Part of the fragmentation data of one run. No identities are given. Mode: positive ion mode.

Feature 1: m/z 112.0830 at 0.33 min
|mz|I(rel)|
|---|---|
|69.039|2|
|84.081|100|
|84.087|27|
|97.093|4|

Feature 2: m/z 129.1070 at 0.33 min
|mz|I(rel)|
|---|---|
|51.028|7|
|55.053|4|
|68.982|3|
|70.070|17|
|70.981|11|
|72.085|4|
|73.034|6|
|84.077|24|
|84.083|100|
|85.080|4|
|86.100|4|
|96.084|6|
|112.101|3|
|112.111|19|
|112.118|13|
|115.059|7|

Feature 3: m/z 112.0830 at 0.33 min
|mz|I(rel)|
|---|---|
|53.943|6|
|65.043|3|
|84.080|100|
|84.088|28|
|85.088|6|
|85.092|4|

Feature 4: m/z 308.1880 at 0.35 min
|mz|I(rel)|
|---|---|
|72.081|15|
|84.079|28|
|112.113|100|
|114.990|51|
|176.091|19|
|176.100|39|
|178.952|35|
|181.914|30|
|182.914|88|
|202.112|29|
|216.120|17|
|216.130|24|
|221.150|18|
|222.940|19|
|222.951|21|
|225.937|46|
|225.954|22|
|226.936|43|

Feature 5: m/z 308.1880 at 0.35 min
|mz|I(rel)|
|---|---|
|84.082|60|
|98.100|16|
|112.115|28|
|114.089|12|
|114.988|14|
|114.996|14|
|129.145|15|
|178.953|21|
|182.915|100|
|198.111|14|
|202.107|11|
|216.120|19|
|216.130|19|
|222.943|34|
|222.957|10|
|225.939|44|
|226.900|12|
|226.940|50|

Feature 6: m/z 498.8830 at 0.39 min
|mz|I(rel)|
|---|---|
|214.920|100|
|302.910|9|
|324.908|23|
|338.923|8|
|344.875|39|
|367.009|9|
|367.025|11|
|368.025|12|
|385.022|10|
|385.133|12|
|416.991|9|
|417.880|10|
|434.989|63|
|435.961|10|
|435.989|33|
|452.996|25|
|453.014|23|
|454.000|27|

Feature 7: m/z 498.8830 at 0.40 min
|mz|I(rel)|
|---|---|
|214.917|54|
|223.041|22|
|223.062|38|
|299.044|63|
|336.923|22|
|337.049|24|
|344.882|26|
|370.891|48|
|381.408|22|
|385.126|91|
|416.987|24|
|434.963|23|
|434.989|100|
|435.123|27|
|435.996|32|
|452.987|23|
|453.011|40|
|454.005|59|

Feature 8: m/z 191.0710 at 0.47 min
|mz|I(rel)|
|---|---|
|77.041|2|
|84.045|8|
|91.055|3|
|106.065|5|
|120.081|5|
|121.088|16|
|122.098|17|
|128.072|3|
|130.065|19|
|131.073|100|
|145.089|5|
|146.096|36|
|148.112|5|
|164.109|3|
|174.091|31|

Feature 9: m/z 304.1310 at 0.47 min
|mz|I(rel)|
|---|---|
|70.065|100|
|84.050|21|
|84.078|20|
|110.067|20|
|110.077|22|
|112.082|45|
|112.093|26|
|114.054|49|
|130.054|32|
|130.098|57|
|137.108|25|
|155.094|19|
|158.093|60|
|175.118|41|
|175.129|41|
|181.104|29|
|198.100|32|
|200.094|20|

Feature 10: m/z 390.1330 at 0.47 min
|mz|I(rel)|
|---|---|
|87.060|33|
|116.032|34|
|129.100|43|
|130.050|100|
|133.058|33|
|133.066|27|
|143.126|26|
|147.076|30|
|181.058|25|
|181.071|42|
|185.061|37|
|199.070|28|
|202.083|33|
|209.056|24|
|226.087|40|
|227.072|69|
|245.080|47|
|346.178|26|

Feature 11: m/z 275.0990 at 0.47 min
|mz|I(rel)|
|---|---|
|70.067|33|
|84.044|40|
|84.048|100|
|95.055|54|
|95.064|61|
|100.039|33|
|104.107|32|
|112.091|49|
|113.071|71|
|120.085|30|
|128.077|32|
|130.047|74|
|130.057|37|
|152.072|51|
|167.065|42|
|168.066|54|
|170.081|41|
|175.118|72|

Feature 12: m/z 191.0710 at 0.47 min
|mz|I(rel)|
|---|---|
|91.055|3|
|106.066|5|
|120.081|7|
|121.089|17|
|122.097|19|
|130.065|17|
|131.073|100|
|132.079|3|
|145.087|4|
|146.096|47|
|148.113|6|
|174.091|34|

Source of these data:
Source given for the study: cover crops
Preparation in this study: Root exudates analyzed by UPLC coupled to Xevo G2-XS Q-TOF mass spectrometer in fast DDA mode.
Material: root exudate
Data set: CoverCrop RootExudates LCMS/MS DDA
Repository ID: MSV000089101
